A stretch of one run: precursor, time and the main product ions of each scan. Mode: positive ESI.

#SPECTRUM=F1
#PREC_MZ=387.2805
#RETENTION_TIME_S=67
m/z | intensità
:-: | :-:
97.0585 | 42
113.1321 | 10
255.1960 | 9
271.2078 | 12
289.2174 | 11
292.9171 | 8
296.9851 | 8
318.0036 | 9
329.2109 | 9
387.2851 | 100

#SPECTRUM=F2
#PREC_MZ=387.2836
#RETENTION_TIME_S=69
m/z | intensità
:-: | :-:
95.0736 | 18
97.0603 | 40
98.0679 | 15
109.0636 | 41
123.0724 | 12
292.9526 | 12
295.8781 | 14
305.0263 | 19
329.1808 | 21
387.2813 | 100

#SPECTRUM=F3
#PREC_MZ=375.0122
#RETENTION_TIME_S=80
m/z | intensità
:-: | :-:
112.8969 | 100
114.8926 | 43
146.1931 | 10
152.0152 | 13
200.1572 | 12
285.0310 | 12
306.8958 | 10
317.0121 | 16
329.0163 | 12
331.0291 | 40

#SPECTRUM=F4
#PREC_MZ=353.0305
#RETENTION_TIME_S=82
m/z | intensità
:-: | :-:
112.9222 | 1
114.8888 | 3
263.1199 | 2
264.0287 | 2
281.0677 | 1
283.9909 | 1
292.9829 | 2
294.0256 | 2
295.0194 | 7
353.0333 | 100

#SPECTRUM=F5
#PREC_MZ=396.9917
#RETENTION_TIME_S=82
m/z | intensità
:-: | :-:
114.8907 | 47
118.9628 | 16
278.8922 | 15
279.0398 | 17
290.9500 | 15
316.0462 | 16
353.0229 | 100
359.0381 | 98
360.0516 | 30
381.0408 | 17

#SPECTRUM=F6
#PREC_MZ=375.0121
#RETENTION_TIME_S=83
m/z | intensità
:-: | :-:
96.9171 | 3
112.8950 | 13
114.8965 | 8
120.9585 | 7
285.0103 | 6
287.0573 | 3
317.0037 | 3
331.0467 | 9
372.0692 | 3
375.0154 | 100

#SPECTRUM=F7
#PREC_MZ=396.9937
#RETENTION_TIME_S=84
m/z | intensità
:-: | :-:
104.9879 | 8
112.8937 | 18
269.0374 | 14
337.0611 | 36
353.0267 | 33
359.0414 | 100
359.1629 | 7
360.0473 | 28
361.0374 | 8
396.9953 | 21

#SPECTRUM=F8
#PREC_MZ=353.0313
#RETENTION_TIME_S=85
m/z | intensità
:-: | :-:
96.9136 | 1
112.8984 | 1
114.8901 | 2
263.0370 | 1
265.0350 | 1
281.0311 | 1
295.0247 | 2
309.0393 | 1
335.0201 | 1
353.0356 | 100

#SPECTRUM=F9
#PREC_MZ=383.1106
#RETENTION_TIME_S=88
m/z | intensità
:-: | :-:
118.9376 | 24
203.0441 | 64
204.0520 | 24
277.0176 | 33
286.9378 | 21
309.2653 | 28
316.9335 | 24
323.0049 | 22
346.1913 | 34
381.1041 | 100

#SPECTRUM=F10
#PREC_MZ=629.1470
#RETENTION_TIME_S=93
m/z | intensità
:-: | :-:
279.0587 | 5
315.0797 | 11
316.0790 | 1
337.0620 | 100
338.0634 | 11
339.0653 | 2
412.9725 | 1
629.1402 | 3

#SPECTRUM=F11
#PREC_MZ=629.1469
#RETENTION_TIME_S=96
m/z | intensità
:-: | :-:
279.0567 | 4
315.0776 | 10
316.0775 | 2
337.0614 | 100
338.0647 | 13
339.0664 | 2
629.1466 | 2

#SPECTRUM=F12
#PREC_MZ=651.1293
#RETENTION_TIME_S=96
m/z | intensità
:-: | :-:
257.0609 | 2
269.0513 | 10
301.0316 | 4
315.0809 | 100
316.0827 | 15
337.0612 | 2
359.0429 | 60
360.0442 | 7
381.0151 | 3
651.1297 | 24

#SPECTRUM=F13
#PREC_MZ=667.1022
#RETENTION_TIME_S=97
m/z | intensità
:-: | :-:
315.0811 | 43
316.0870 | 2
331.0560 | 15
332.0691 | 3
349.0543 | 3
353.0368 | 5
375.0172 | 100
376.0151 | 18
377.0162 | 7
667.1042 | 30

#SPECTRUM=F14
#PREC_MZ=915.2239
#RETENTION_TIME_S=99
m/z | intensità
:-: | :-:
294.1068 | 5
315.0832 | 18
316.0892 | 6
331.0495 | 64
332.0564 | 45
333.0537 | 100
334.0551 | 11
623.1435 | 6
625.1284 | 21
645.1216 | 14

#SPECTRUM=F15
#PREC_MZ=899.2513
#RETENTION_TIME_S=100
m/z | intensità
:-: | :-:
293.0957 | 9
315.0801 | 100
316.0785 | 39
317.0798 | 30
318.0946 | 6
331.0422 | 8
333.0463 | 4
608.1628 | 13
609.1480 | 7
629.1294 | 4

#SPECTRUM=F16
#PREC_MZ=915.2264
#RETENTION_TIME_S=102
m/z | intensità
:-: | :-:
293.0980 | 10
315.0703 | 12
331.0537 | 81
332.0558 | 42
333.0539 | 100
334.0522 | 20
353.0395 | 7
624.1701 | 8
625.1461 | 20
629.1442 | 8

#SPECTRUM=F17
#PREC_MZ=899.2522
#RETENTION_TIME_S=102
m/z | intensità
:-: | :-:
293.0973 | 11
315.0845 | 100
316.0825 | 69
317.0819 | 34
586.1609 | 5
607.6760 | 7
608.1542 | 7
609.1558 | 13
610.1357 | 5
629.1223 | 5

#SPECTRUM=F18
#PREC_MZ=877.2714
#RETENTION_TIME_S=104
m/z | intensità
:-: | :-:
160.0556 | 16
243.9669 | 6
293.0983 | 100
294.0948 | 61
295.1024 | 24
296.0870 | 10
315.0728 | 26
331.0388 | 6
353.0231 | 6
711.0795 | 6

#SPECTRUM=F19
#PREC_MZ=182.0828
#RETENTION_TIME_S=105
m/z | intensità
:-: | :-:
91.0496 | 100
92.0523 | 32
95.0408 | 72
96.0454 | 23
104.0522 | 15
107.0503 | 70
119.0450 | 85
123.0434 | 67
130.0814 | 17
136.0698 | 45

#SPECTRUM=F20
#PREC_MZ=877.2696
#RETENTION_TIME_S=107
m/z | intensità
:-: | :-:
132.0649 | 6
134.0692 | 5
160.0658 | 10
293.0964 | 100
294.0996 | 65
295.1070 | 33
315.0743 | 6
411.2307 | 6
711.1215 | 6
711.7051 | 5

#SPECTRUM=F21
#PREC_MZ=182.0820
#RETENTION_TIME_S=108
m/z | intensità
:-: | :-:
91.0519 | 100
92.0508 | 18
94.0336 | 12
95.0454 | 24
107.0458 | 47
119.0456 | 30
121.0669 | 15
123.0439 | 54
136.0713 | 65
147.0479 | 14

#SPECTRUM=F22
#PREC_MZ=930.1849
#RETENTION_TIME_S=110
m/z | intensità
:-: | :-:
293.0948 | 100
294.0949 | 34
307.1195 | 22
315.1010 | 30
331.0558 | 21
346.9796 | 17
348.0748 | 39
405.9409 | 19
639.1597 | 19
661.0939 | 18

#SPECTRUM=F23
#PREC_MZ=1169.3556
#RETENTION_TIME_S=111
m/z | intensità
:-: | :-:
293.0988 | 100
294.1020 | 14
295.1034 | 3
315.0755 | 11
353.0420 | 3
585.1858 | 32
586.1878 | 6
587.1870 | 3
877.2769 | 8
878.2858 | 4

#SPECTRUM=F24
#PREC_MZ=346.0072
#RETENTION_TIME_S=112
m/z | intensità
:-: | :-:
96.0359 | 13
97.0739 | 23
99.0898 | 14
111.0867 | 13
112.0894 | 12
114.9334 | 15
115.9765 | 16
135.0865 | 13
185.9982 | 15
302.0190 | 100

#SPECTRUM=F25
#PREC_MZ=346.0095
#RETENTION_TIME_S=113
m/z | intensità
:-: | :-:
97.0773 | 24
111.0928 | 32
112.0976 | 100
113.9787 | 22
116.9416 | 22
136.0609 | 42
236.8705 | 23
258.0408 | 27
302.0182 | 94
303.0385 | 29

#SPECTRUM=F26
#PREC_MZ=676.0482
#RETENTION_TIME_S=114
m/z | intensità
:-: | :-:
293.0978 | 16
294.1009 | 13
295.0864 | 5
307.1196 | 6
310.0491 | 6
322.9706 | 8
331.0546 | 100
332.0626 | 11
383.9710 | 16
496.9715 | 6

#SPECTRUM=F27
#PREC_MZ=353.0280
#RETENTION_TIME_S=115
m/z | intensità
:-: | :-:
59.9708 | 51
261.8346 | 21
263.0365 | 67
294.1054 | 67
309.0495 | 44
318.1415 | 100

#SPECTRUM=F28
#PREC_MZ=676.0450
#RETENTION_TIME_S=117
m/z | intensità
:-: | :-:
132.0688 | 12
293.0883 | 17
293.1935 | 16
331.0489 | 100
332.0378 | 39
333.0530 | 22
420.9884 | 15
446.0739 | 13
632.0483 | 15
633.0698 | 13

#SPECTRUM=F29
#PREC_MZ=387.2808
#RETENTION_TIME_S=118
m/z | intensità
:-: | :-:
97.0618 | 73
105.0937 | 50
109.0615 | 100
116.0674 | 39
134.0386 | 28
271.2016 | 98
272.1935 | 35
302.0213 | 35
334.0298 | 47
342.0312 | 49

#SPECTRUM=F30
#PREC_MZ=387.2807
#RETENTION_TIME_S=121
m/z | intensità
:-: | :-:
97.0620 | 94
102.0925 | 53
109.0544 | 100
110.0626 | 51
131.0806 | 60
254.2446 | 49
280.9575 | 54
303.9417 | 74
311.8584 | 49
347.0138 | 65

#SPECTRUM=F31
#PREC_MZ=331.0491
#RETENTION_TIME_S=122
m/z | intensità
:-: | :-:
116.0659 | 93
122.0179 | 89
214.8274 | 11
287.0860 | 100
318.0501 | 29

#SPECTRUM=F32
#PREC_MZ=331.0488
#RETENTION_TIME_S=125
m/z | intensità
:-: | :-:
99.1216 | 10
128.0441 | 76
273.1947 | 100
306.0571 | 66
324.1436 | 16
327.8903 | 58
329.2576 | 68

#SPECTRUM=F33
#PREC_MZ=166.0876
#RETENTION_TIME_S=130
m/z | intensità
:-: | :-:
91.0469 | 3
102.0441 | 3
103.0519 | 66
104.0589 | 9
107.0500 | 3
118.0745 | 5
120.0793 | 100
121.0801 | 16
131.0449 | 4

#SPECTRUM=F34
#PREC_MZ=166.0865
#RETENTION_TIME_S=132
m/z | intensità
:-: | :-:
91.0520 | 6
93.0628 | 2
102.0432 | 7
103.0507 | 65
104.0558 | 12
105.0515 | 2
107.0448 | 6
118.0703 | 4
120.0777 | 100
121.0842 | 9

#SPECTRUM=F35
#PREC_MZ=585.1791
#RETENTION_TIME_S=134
m/z | intensità
:-: | :-:
102.0531 | 2
114.0527 | 8
132.0649 | 13
160.0545 | 3
293.0967 | 100
294.0982 | 13
295.1023 | 3

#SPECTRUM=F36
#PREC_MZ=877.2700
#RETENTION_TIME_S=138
m/z | intensità
:-: | :-:
160.0577 | 10
293.0914 | 97
294.1006 | 100
295.0956 | 12
295.3602 | 6
296.1090 | 13
315.0674 | 17
317.0813 | 8
585.3372 | 10
662.0380 | 11

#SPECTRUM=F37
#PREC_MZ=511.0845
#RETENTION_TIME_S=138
m/z | intensità
:-: | :-:
99.0939 | 9
103.0535 | 10
120.0817 | 23
302.0215 | 78
303.0295 | 18
346.0068 | 100
347.0133 | 35
351.0724 | 11
379.9001 | 9
456.1989 | 9

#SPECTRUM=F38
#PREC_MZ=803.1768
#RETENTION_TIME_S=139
m/z | intensità
:-: | :-:
161.0618 | 6
293.0952 | 100
294.0965 | 11
296.8740 | 3
298.0991 | 4
310.1122 | 3
347.0063 | 13
622.9951 | 3
638.0908 | 9
639.0860 | 10

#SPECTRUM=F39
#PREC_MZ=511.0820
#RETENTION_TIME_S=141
m/z | intensità
:-: | :-:
99.0866 | 17
103.0546 | 12
111.0887 | 9
112.0948 | 22
120.0733 | 28
302.0179 | 100
303.0255 | 19
346.0116 | 76
346.1438 | 12
347.0030 | 23

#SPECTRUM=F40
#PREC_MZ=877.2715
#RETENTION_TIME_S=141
m/z | intensità
:-: | :-:
115.0560 | 22
132.0636 | 16
160.0538 | 17
293.0918 | 100
295.1021 | 14
331.3122 | 3
367.1374 | 13
588.1740 | 9
716.1654 | 7

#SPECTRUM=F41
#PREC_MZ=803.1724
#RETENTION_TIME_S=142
m/z | intensità
:-: | :-:
132.0732 | 7
160.0628 | 5
293.0958 | 100
294.0993 | 41
295.1050 | 16
638.0938 | 12
639.0938 | 14
641.1017 | 7
714.0660 | 5
731.9230 | 5

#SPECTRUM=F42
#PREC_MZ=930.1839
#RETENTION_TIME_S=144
m/z | intensità
:-: | :-:
221.2071 | 24
293.0977 | 100
294.0803 | 38
296.1031 | 29
303.0196 | 21
312.8538 | 24
315.0677 | 21
349.0151 | 31
639.1152 | 83
760.0586 | 32

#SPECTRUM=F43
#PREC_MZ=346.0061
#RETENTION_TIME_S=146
m/z | intensità
:-: | :-:
98.0786 | 11
99.0904 | 23
111.0858 | 32
112.0984 | 96
114.9664 | 19
132.9838 | 24
258.0253 | 55
302.0205 | 100
303.0162 | 41
346.0108 | 17

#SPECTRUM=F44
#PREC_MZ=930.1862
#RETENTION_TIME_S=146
m/z | intensità
:-: | :-:
293.0980 | 100
294.0975 | 61
295.0778 | 27
347.0265 | 12
348.0067 | 15
639.1125 | 15
639.8918 | 10
640.1089 | 38
641.1133 | 15
701.1885 | 11

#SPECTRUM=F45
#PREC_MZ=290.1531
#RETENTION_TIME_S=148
m/z | intensità
:-: | :-:
86.0597 | 5
101.0336 | 4
102.0518 | 23
104.0604 | 5
114.0495 | 54
129.0679 | 5
132.0646 | 100
160.0606 | 45
161.0559 | 4
290.1531 | 29

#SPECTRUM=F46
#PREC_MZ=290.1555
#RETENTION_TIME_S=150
m/z | intensità
:-: | :-:
101.0354 | 8
102.0493 | 12
111.0576 | 6
114.0508 | 35
116.0656 | 10
122.0815 | 4
132.0622 | 100
142.0834 | 5
146.9631 | 4
160.0543 | 34

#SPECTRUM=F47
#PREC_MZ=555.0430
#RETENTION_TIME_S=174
m/z | intensità
:-: | :-:
112.0242 | 20
125.0007 | 20
277.0294 | 24
293.0886 | 59
324.0562 | 100
325.0532 | 39
326.0552 | 30
368.0323 | 59
396.0414 | 44
397.0664 | 19

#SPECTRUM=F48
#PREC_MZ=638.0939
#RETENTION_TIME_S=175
m/z | intensità
:-: | :-:
114.0503 | 3
132.0622 | 18
133.0715 | 2
160.0736 | 3
293.0969 | 100
294.0987 | 16
295.0811 | 2
347.0083 | 2
348.0367 | 3
349.0201 | 3

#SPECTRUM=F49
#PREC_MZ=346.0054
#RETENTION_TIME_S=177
m/z | intensità
:-: | :-:
95.0589 | 18
97.0737 | 55
99.0814 | 15
101.9823 | 10
111.0870 | 14
112.0941 | 83
113.0990 | 11
258.0292 | 44
302.0164 | 100
303.0139 | 15

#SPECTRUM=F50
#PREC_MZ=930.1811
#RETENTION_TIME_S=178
m/z | intensità
:-: | :-:
133.0828 | 24
293.0912 | 80
293.9507 | 10
294.0983 | 100
349.0335 | 8
420.1257 | 11
638.1155 | 9
639.0936 | 66
640.1162 | 45
641.2527 | 16

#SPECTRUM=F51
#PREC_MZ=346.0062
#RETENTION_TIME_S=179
m/z | intensità
:-: | :-:
97.0740 | 21
99.0867 | 7
111.0961 | 9
112.1023 | 37
113.1041 | 15
115.9762 | 5
258.0321 | 21
300.0349 | 6
302.0192 | 100
303.0248 | 9

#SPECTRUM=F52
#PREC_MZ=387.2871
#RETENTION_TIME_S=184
m/z | intensità
:-: | :-:
97.0593 | 44
109.0678 | 100
121.0958 | 35
131.0878 | 43
199.1223 | 41
271.1893 | 84
302.9805 | 18
338.0128 | 20
351.2625 | 32
373.3496 | 27

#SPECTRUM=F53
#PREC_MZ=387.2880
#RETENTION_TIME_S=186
m/z | intensità
:-: | :-:
91.0473 | 37
97.0608 | 100
105.0760 | 47
107.0747 | 52
109.0570 | 37
112.1014 | 51
133.1261 | 41
271.2099 | 47
272.2066 | 35
347.0188 | 43

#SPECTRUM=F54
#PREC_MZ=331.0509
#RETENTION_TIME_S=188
m/z | intensità
:-: | :-:
155.0121 | 79
164.0428 | 38
270.1269 | 100

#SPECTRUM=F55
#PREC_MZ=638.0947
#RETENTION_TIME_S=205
m/z | intensità
:-: | :-:
102.0525 | 2
114.0519 | 2
132.0625 | 14
160.0541 | 3
293.0966 | 100
294.0980 | 15
295.0956 | 5
303.0263 | 2
347.0298 | 4
530.5623 | 2

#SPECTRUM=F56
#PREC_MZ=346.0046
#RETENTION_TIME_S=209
m/z | intensità
:-: | :-:
97.0733 | 53
99.0880 | 32
111.0960 | 28
112.0991 | 100
258.0301 | 46
259.0308 | 11
300.0381 | 18
302.0190 | 68
303.0253 | 20
304.0258 | 12

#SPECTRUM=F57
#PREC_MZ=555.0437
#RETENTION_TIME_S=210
m/z | intensità
:-: | :-:
124.9998 | 36
277.0409 | 31
293.0986 | 100
324.0548 | 32
325.0402 | 26
352.0396 | 44
356.0511 | 27
363.4463 | 26
368.0432 | 31
505.9328 | 40

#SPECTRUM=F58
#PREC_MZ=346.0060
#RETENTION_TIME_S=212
m/z | intensità
:-: | :-:
97.0689 | 28
99.0828 | 15
111.0901 | 11
112.0986 | 57
113.0996 | 16
258.0324 | 31
261.0194 | 7
302.0193 | 100
303.0317 | 19
304.0203 | 7

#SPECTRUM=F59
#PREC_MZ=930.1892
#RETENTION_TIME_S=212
m/z | intensità
:-: | :-:
293.1010 | 100
294.0920 | 39
347.0252 | 36
395.0034 | 8
638.0794 | 34
639.1289 | 39
640.1433 | 33
641.1022 | 43
783.3480 | 11
907.6348 | 20

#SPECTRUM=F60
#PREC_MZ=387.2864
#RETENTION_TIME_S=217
m/z | intensità
:-: | :-:
97.0602 | 11
98.9739 | 15
109.0671 | 29
111.0423 | 15
113.9579 | 15
271.2214 | 10
289.2086 | 29
302.0137 | 11
363.2306 | 10
387.2920 | 100

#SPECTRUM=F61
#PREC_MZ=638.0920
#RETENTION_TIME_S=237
m/z | intensità
:-: | :-:
113.1154 | 2
114.0648 | 3
132.0668 | 11
160.0637 | 6
293.0960 | 100
294.1015 | 15
295.1027 | 4
315.0976 | 2
347.0127 | 10
348.0240 | 3

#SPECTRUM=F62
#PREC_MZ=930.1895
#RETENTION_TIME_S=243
m/z | intensità
:-: | :-:
66.0901 | 33
293.1017 | 30
294.1127 | 56
348.0221 | 32
349.0414 | 72
638.5579 | 27
639.0908 | 69
640.1213 | 100
641.1174 | 27
657.0495 | 18

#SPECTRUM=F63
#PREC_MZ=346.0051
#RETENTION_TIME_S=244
m/z | intensità
:-: | :-:
97.0722 | 26
98.0822 | 12
111.0942 | 21
112.0972 | 100
113.1118 | 17
114.9691 | 9
258.0240 | 46
259.0215 | 14
302.0188 | 83
303.0245 | 10

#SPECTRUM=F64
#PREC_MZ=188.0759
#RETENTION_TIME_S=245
m/z | intensità
:-: | :-:
91.0475 | 35
98.9624 | 36
102.0493 | 35
104.0435 | 9
107.1395 | 18
115.0547 | 100
115.9725 | 8
116.0474 | 20
118.0602 | 16
130.1543 | 38

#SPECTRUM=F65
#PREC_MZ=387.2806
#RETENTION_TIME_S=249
m/z | intensità
:-: | :-:
91.0438 | 56
97.0594 | 48
98.9805 | 54
107.0804 | 38
109.0605 | 100
119.0821 | 49
123.0750 | 56
289.1844 | 47
324.0135 | 51
351.2672 | 43

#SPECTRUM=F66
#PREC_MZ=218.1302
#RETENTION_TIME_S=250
m/z | intensità
:-: | :-:
92.8899 | 15
97.0751 | 100
100.0937 | 15
104.0514 | 27
115.0092 | 9
118.0592 | 31
125.0652 | 17
159.0791 | 17

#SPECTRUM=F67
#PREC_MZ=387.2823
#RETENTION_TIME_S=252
m/z | intensità
:-: | :-:
91.0475 | 68
97.0588 | 100
99.0833 | 57
104.0618 | 77
105.0946 | 75
110.0695 | 74
123.0731 | 75
254.2070 | 55
289.2104 | 91
347.0463 | 87

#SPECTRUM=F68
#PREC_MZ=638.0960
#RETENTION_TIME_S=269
m/z | intensità
:-: | :-:
114.0717 | 2
132.0678 | 10
293.1015 | 100
294.1021 | 18
303.0355 | 4
306.0563 | 2
345.0413 | 2
347.0070 | 14
348.0671 | 3
498.9873 | 3

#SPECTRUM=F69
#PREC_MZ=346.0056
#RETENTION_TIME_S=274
m/z | intensità
:-: | :-:
98.0750 | 11
99.0826 | 13
111.0870 | 33
112.0958 | 71
113.1052 | 12
258.0287 | 43
259.0335 | 33
301.0391 | 13
302.0208 | 100
303.0260 | 29

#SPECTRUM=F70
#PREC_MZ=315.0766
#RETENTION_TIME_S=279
m/z | intensità
:-: | :-:
107.0834 | 88
257.0344 | 100
282.8916 | 65
302.7021 | 75

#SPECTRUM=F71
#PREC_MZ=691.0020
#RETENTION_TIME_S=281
m/z | intensità
:-: | :-:
97.0684 | 21
116.0894 | 22
160.0513 | 24
270.0549 | 21
296.9802 | 21
346.0038 | 49
347.0279 | 33
603.0216 | 42
647.0269 | 100
648.0435 | 48

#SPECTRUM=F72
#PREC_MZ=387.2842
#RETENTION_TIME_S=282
m/z | intensità
:-: | :-:
97.0540 | 65
97.1142 | 75
112.1038 | 100
121.1109 | 53
284.0878 | 69
290.2344 | 53
303.9769 | 44
348.0547 | 51
357.0541 | 67
385.3336 | 49

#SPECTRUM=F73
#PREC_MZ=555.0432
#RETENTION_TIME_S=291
m/z | intensità
:-: | :-:
112.0172 | 99
167.0241 | 37
293.0910 | 67
296.0687 | 47
307.0763 | 41
324.0568 | 100
368.0513 | 54
396.0359 | 63
412.0947 | 36
485.4370 | 44

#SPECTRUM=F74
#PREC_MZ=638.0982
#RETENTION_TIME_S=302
m/z | intensità
:-: | :-:
114.0530 | 11
132.0675 | 11
160.0626 | 5
292.9707 | 2
293.0997 | 100
294.0969 | 13
295.0922 | 3
346.0275 | 3
347.0159 | 13
348.0240 | 3

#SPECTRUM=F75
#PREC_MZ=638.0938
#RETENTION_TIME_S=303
m/z | intensità
:-: | :-:
113.0572 | 2
114.0570 | 3
132.0671 | 13
160.0574 | 4
183.8809 | 3
293.1003 | 100
294.1037 | 17
331.0427 | 3
346.0148 | 2
347.0254 | 3

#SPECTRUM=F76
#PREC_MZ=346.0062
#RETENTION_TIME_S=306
m/z | intensità
:-: | :-:
95.0642 | 9
97.0725 | 29
111.0858 | 24
112.0983 | 72
113.1047 | 16
130.9661 | 8
133.9971 | 8
145.0108 | 9
302.0190 | 100
303.0203 | 33

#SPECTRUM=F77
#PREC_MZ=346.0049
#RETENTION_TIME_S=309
m/z | intensità
:-: | :-:
97.0706 | 20
99.0861 | 14
111.0946 | 10
112.0969 | 100
113.0986 | 9
230.0023 | 9
258.0299 | 31
300.0250 | 12
302.0196 | 76
304.0393 | 9

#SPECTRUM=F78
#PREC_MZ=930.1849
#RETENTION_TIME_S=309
m/z | intensità
:-: | :-:
135.1165 | 20
277.0456 | 26
293.0988 | 100
295.1153 | 14
347.0086 | 17
347.1035 | 14
349.1497 | 21
552.2764 | 21
638.0942 | 32
639.1029 | 27

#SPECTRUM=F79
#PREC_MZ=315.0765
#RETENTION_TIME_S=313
m/z | intensità
:-: | :-:
120.0463 | 93
124.1146 | 45
155.0633 | 100
161.0524 | 67
258.0825 | 64
266.7117 | 26
270.1830 | 67
312.9548 | 33

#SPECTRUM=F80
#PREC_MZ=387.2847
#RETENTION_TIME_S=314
m/z | intensità
:-: | :-:
97.0582 | 22
101.0562 | 23
105.0654 | 18
109.0685 | 31
110.0683 | 27
112.1081 | 14
266.9804 | 14
271.2069 | 21
371.0248 | 15
387.2854 | 100

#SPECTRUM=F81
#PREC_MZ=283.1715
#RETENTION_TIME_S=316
m/z | intensità
:-: | :-:
81.1113 | 19
91.0466 | 27
103.0328 | 100
117.0448 | 40
119.0518 | 23
133.1290 | 37
147.0677 | 30
251.1499 | 11
267.1376 | 50

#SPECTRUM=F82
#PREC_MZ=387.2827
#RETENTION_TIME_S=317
m/z | intensità
:-: | :-:
97.0564 | 15
101.0679 | 12
105.0673 | 13
109.0592 | 12
110.0715 | 9
205.0531 | 8
334.0533 | 11
346.9644 | 8
365.1590 | 12
387.2833 | 100

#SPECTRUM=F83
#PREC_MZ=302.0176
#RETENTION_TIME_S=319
m/z | intensità
:-: | :-:
89.0508 | 22
101.0620 | 30
105.0247 | 24
107.1038 | 25
109.0537 | 21
133.0810 | 72
260.2092 | 17
283.1810 | 100
284.1788 | 77
285.1799 | 42

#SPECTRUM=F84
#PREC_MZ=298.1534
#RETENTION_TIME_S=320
m/z | intensità
:-: | :-:
89.0568 | 8
93.0625 | 8
103.0406 | 33
104.0459 | 8
113.0536 | 7
119.0618 | 6
132.0759 | 6
133.0852 | 52
177.1122 | 6
283.1740 | 100

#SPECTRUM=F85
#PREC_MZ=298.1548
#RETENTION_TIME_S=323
m/z | intensità
:-: | :-:
102.9003 | 3
103.0371 | 69
120.0923 | 9
121.0754 | 5
131.0633 | 23
133.0812 | 58
177.1146 | 12
283.1794 | 100
286.0365 | 9
294.8050 | 4

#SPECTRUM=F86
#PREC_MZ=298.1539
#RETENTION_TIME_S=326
m/z | intensità
:-: | :-:
89.0508 | 8
103.0382 | 78
105.0326 | 13
108.0737 | 15
109.0799 | 12
110.0673 | 32
111.0508 | 20
119.0580 | 18
133.0852 | 22
283.1750 | 100

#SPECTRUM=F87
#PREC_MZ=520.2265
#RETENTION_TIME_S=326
m/z | intensità
:-: | :-:
137.0611 | 16
206.1216 | 13
282.1414 | 12
313.1611 | 19
327.2055 | 73
342.1700 | 11
344.1827 | 100
345.1841 | 49
368.1277 | 89
518.2163 | 17

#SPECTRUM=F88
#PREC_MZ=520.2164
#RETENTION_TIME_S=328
m/z | intensità
:-: | :-:
137.0562 | 5
151.0768 | 3
301.1455 | 2
327.1986 | 15
328.2153 | 3
344.1868 | 37
345.1925 | 9
368.1339 | 9
369.1393 | 2
520.2169 | 100

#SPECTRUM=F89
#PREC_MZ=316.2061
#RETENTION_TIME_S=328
m/z | intensità
:-: | :-:
93.0663 | 4
95.0756 | 4
102.0881 | 100
103.0354 | 25
103.0848 | 8
115.0444 | 4
123.1217 | 5
131.0679 | 4
182.0345 | 4
297.1523 | 8

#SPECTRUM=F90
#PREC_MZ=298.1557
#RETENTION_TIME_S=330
m/z | intensità
:-: | :-:
91.0599 | 48
93.0444 | 49
95.0552 | 46
103.0364 | 52
107.0605 | 38
110.0645 | 100
111.0763 | 58
122.0657 | 49
133.0827 | 40
283.1944 | 61

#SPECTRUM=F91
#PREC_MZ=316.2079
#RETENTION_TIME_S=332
m/z | intensità
:-: | :-:
102.0879 | 96
103.0899 | 9
108.1036 | 1
120.0730 | 3
123.1167 | 3
129.1051 | 2
257.0746 | 1
297.1804 | 2
311.8088 | 1
316.2102 | 100

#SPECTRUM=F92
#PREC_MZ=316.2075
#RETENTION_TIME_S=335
m/z | intensità
:-: | :-:
95.0896 | 5
102.0879 | 100
103.0363 | 2
103.0955 | 5
105.0595 | 4
115.0408 | 5
121.0685 | 3
258.0764 | 2
297.1652 | 5
316.2121 | 79

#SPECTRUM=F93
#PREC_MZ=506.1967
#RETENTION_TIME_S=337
m/z | intensità
:-: | :-:
110.0794 | 7
137.0702 | 8
282.1133 | 12
313.1400 | 32
314.1407 | 6
328.1487 | 8
330.1714 | 100
331.1669 | 13
354.1233 | 16
488.3081 | 6

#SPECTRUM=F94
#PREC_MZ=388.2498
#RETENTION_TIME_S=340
m/z | intensità
:-: | :-:
89.0531 | 3
133.0847 | 31
134.0797 | 2
283.1709 | 9
327.2009 | 17
328.2020 | 3
353.2146 | 2
371.2290 | 100
372.2295 | 21
373.2353 | 3

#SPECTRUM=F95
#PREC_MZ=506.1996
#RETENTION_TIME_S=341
m/z | intensità
:-: | :-:
98.0539 | 7
106.0584 | 8
137.0529 | 13
286.0616 | 6
313.1481 | 20
330.1633 | 61
331.1625 | 15
346.0020 | 7
354.1198 | 12
506.1977 | 100

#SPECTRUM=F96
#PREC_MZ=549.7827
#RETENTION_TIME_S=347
m/z | intensità
:-: | :-:
110.0693 | 100
111.0699 | 6
112.0855 | 8
271.1746 | 5
296.1494 | 15
306.1329 | 5
324.1467 | 23
384.0645 | 9
439.1689 | 5
549.7906 | 84

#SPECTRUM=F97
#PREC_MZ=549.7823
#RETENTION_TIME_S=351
m/z | intensità
:-: | :-:
110.0702 | 100
175.1229 | 4
296.1536 | 12
317.1451 | 5
324.1486 | 14
346.0065 | 8
435.1796 | 5
439.1657 | 4
481.2519 | 7
549.7901 | 79

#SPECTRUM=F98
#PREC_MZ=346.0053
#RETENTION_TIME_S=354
m/z | intensità
:-: | :-:
97.0697 | 9
99.0864 | 16
111.0928 | 16
112.0983 | 17
130.9565 | 8
258.0221 | 11
278.1331 | 7
302.0202 | 100
327.2051 | 15
344.0986 | 9

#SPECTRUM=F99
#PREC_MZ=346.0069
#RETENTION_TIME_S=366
m/z | intensità
:-: | :-:
97.0714 | 21
98.0763 | 8
101.0162 | 8
109.0907 | 9
111.0978 | 26
112.0961 | 55
145.9902 | 10
258.0244 | 37
302.0233 | 100
303.0379 | 13

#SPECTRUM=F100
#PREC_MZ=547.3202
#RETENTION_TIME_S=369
m/z | intensità
:-: | :-:
89.0552 | 34
95.0556 | 34
110.0674 | 43
133.0885 | 100
299.1629 | 41
309.1939 | 50
415.2746 | 34
459.2661 | 33
464.1866 | 41
531.2595 | 36

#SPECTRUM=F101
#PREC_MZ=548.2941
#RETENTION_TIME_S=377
m/z | intensità
:-: | :-:
103.0351 | 100
133.0837 | 18
279.1417 | 13
323.1834 | 15
429.2390 | 12
485.2589 | 24
531.2606 | 58
532.2833 | 12
546.1560 | 12
548.2975 | 53

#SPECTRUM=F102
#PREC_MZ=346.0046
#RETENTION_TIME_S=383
m/z | intensità
:-: | :-:
95.0566 | 14
97.0712 | 41
111.0893 | 76
112.0988 | 100
135.0742 | 15
258.0166 | 27
270.9834 | 14
302.0212 | 96
328.1906 | 18
346.0082 | 15

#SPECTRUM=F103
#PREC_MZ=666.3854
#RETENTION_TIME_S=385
m/z | intensità
:-: | :-:
103.0358 | 26
307.1768 | 3
309.1956 | 4
323.1718 | 5
327.2154 | 4
367.1975 | 5
473.2701 | 7
649.3683 | 56
650.3606 | 28
666.3886 | 100

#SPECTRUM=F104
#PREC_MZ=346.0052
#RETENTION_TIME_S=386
m/z | intensità
:-: | :-:
97.0713 | 43
106.0362 | 13
108.0519 | 19
111.0886 | 57
112.1003 | 76
302.0176 | 100
303.0178 | 29
327.1676 | 61
328.1682 | 21
344.1907 | 30

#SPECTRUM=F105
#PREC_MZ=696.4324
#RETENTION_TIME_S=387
m/z | intensità
:-: | :-:
133.0841 | 8
293.0991 | 7
347.0127 | 7
397.2459 | 8
503.3182 | 5
635.3806 | 7
679.4090 | 63
680.4132 | 44
681.4167 | 14
696.4347 | 100

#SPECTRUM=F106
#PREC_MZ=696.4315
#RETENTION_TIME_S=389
m/z | intensità
:-: | :-:
133.0760 | 11
349.0291 | 5
371.2228 | 4
460.4548 | 7
503.2998 | 4
635.4138 | 6
679.4077 | 47
680.4079 | 18
681.4086 | 13
696.4418 | 100

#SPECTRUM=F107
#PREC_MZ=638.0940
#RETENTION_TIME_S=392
m/z | intensità
:-: | :-:
114.0473 | 8
132.0690 | 10
160.0581 | 3
293.0971 | 100
294.0975 | 13
294.2215 | 3
343.1934 | 3
347.0146 | 5
620.3659 | 3
636.3444 | 17

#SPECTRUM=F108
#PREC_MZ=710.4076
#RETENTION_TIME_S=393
m/z | intensità
:-: | :-:
103.0424 | 17
120.0755 | 14
346.0119 | 20
647.0218 | 44
648.0067 | 20
691.0122 | 25
692.0152 | 17
692.9982 | 15
693.3890 | 36
710.4168 | 100

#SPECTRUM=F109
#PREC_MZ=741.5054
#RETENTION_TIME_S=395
m/z | intensità
:-: | :-:
102.0564 | 26
110.0697 | 62
120.0778 | 100
338.1826 | 59
451.2656 | 36
538.3019 | 82
539.3019 | 26
685.3640 | 65
686.3650 | 30
723.4377 | 27

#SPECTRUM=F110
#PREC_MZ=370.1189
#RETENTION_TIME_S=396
m/z | intensità
:-: | :-:
103.0324 | 14
106.0711 | 9
117.0527 | 9
270.0663 | 12
279.1426 | 13
322.1499 | 41
322.2713 | 15
325.0914 | 10
355.1718 | 11
370.1179 | 100

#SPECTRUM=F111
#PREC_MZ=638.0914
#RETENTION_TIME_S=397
m/z | intensità
:-: | :-:
102.0533 | 4
103.0341 | 11
120.0771 | 4
132.0595 | 7
160.0657 | 4
293.1003 | 100
294.1053 | 11
338.1781 | 3
538.2891 | 4
636.3574 | 7

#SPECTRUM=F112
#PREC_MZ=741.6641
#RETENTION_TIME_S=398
m/z | intensità
:-: | :-:
110.0700 | 44
120.0762 | 45
136.0759 | 23
277.1505 | 19
338.1787 | 21
343.1848 | 29
451.2656 | 29
538.2993 | 76
539.2874 | 30
685.3634 | 100

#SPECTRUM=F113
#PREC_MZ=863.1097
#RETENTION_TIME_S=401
m/z | intensità
:-: | :-:
110.0706 | 26
324.0731 | 40
325.0766 | 23
326.0685 | 62
327.0576 | 25
344.0709 | 64
518.1101 | 76
519.1096 | 76
520.1177 | 100
521.1169 | 60

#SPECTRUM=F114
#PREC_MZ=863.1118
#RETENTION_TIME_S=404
m/z | intensità
:-: | :-:
324.0813 | 24
325.0637 | 12
326.0715 | 20
342.0770 | 15
343.0832 | 17
344.0720 | 31
518.1207 | 31
519.1157 | 69
520.1116 | 100
521.1215 | 17

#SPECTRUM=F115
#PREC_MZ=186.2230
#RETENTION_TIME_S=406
m/z | intensità
:-: | :-:
56.0600 | 4
99.0731 | 14
102.0633 | 29
130.1518 | 100

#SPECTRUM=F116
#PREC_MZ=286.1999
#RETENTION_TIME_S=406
m/z | intensità
:-: | :-:
85.0219 | 92
109.0792 | 67
110.0715 | 100
117.0556 | 41
125.0950 | 82
143.0895 | 84
161.9737 | 35
256.9460 | 47
270.1358 | 69
281.9080 | 69

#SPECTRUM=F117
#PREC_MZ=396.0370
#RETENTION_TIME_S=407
m/z | intensità
:-: | :-:
106.0645 | 83
283.2466 | 67
287.1588 | 79
287.8177 | 46
312.1205 | 69
344.1585 | 73
356.2449 | 44
370.9648 | 100
393.0788 | 48
394.0726 | 46

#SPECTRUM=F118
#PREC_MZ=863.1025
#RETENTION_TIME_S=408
m/z | intensità
:-: | :-:
302.0160 | 19
324.0676 | 46
325.0752 | 25
326.0710 | 27
473.2607 | 16
518.1117 | 53
519.1137 | 35
520.1004 | 100
545.9258 | 20
730.9805 | 16

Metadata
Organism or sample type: Homo sapiens
Instrument: micrOTOF-Q II
Study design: Metabolomics and lipidomics of cells infected with SARS-CoV-2 to find biomarkers of the inflammatory condition.
Method: HPLC-MS, micrOTOF-Q II
Study: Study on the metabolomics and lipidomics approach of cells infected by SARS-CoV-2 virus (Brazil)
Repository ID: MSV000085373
